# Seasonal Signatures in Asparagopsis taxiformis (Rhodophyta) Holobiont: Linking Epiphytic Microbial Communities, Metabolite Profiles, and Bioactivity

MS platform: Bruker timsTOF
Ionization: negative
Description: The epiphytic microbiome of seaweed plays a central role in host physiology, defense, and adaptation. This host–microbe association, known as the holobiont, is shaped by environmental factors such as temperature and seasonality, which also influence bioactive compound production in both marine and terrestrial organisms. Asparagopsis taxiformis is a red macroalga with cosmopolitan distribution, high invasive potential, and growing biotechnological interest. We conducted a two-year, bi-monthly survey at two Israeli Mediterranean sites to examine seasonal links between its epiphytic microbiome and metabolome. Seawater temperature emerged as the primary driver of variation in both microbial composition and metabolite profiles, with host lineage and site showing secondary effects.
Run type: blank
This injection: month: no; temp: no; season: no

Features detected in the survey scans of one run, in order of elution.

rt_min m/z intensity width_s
4.38 416.8998 1.4e3 16
4.40 488.9614 1.4e3 8
4.42 528.9521 1.4e3 5
4.44 456.9247 1.5e3 15
4.66 628.7716 1.4e3 14
4.67 370.8723 1.2e3 6
4.74 306.8983 1.3e3 17
4.76 355.8744 1.5e3 13
4.78 156.9432 1.4e3 14
4.78 134.9731 1.3e3 12
4.79 244.8751 1.4e3 47
4.79 450.8258 1.3e3 13
4.81 824.7252 1.3e3 25
5.18 357.2469 1.2e3 8
5.27 138.9106 1.3e3 15
5.35 641.1762 1.3e3 18
5.50 357.2472 1.4e3 20
5.64 429.2143 1.3e3 5
5.64 682.6308 1.2e3 6
5.79 527.1984 1.4e3 35
5.84 489.2105 1.4e3 25
5.90 221.1553 1.4e3 11
5.95 331.2689 1.4e3 36
6.14 357.3198 1.4e3 37
6.14 236.1056 1.4e3 21
6.14 339.3275 1.3e3 30
6.17 254.2492 1.3e3 8
6.17 682.3331 1.1e3 15
6.21 786.6724 1.3e3 16
6.24 471.2697 1.4e3 33
6.24 421.2819 1.2e3 16
6.27 522.2224 1.4e3 37
6.30 442.2653 1.0e3 21
6.33 668.3175 1.5e3 24
6.33 655.5524 1.5e3 19
6.33 727.6273 1.4e3 12
6.33 417.3400 1.4e3 14
6.33 136.8920 1.4e3 15
6.33 835.5576 1.3e3 40
6.36 487.1949 1.5e3 19
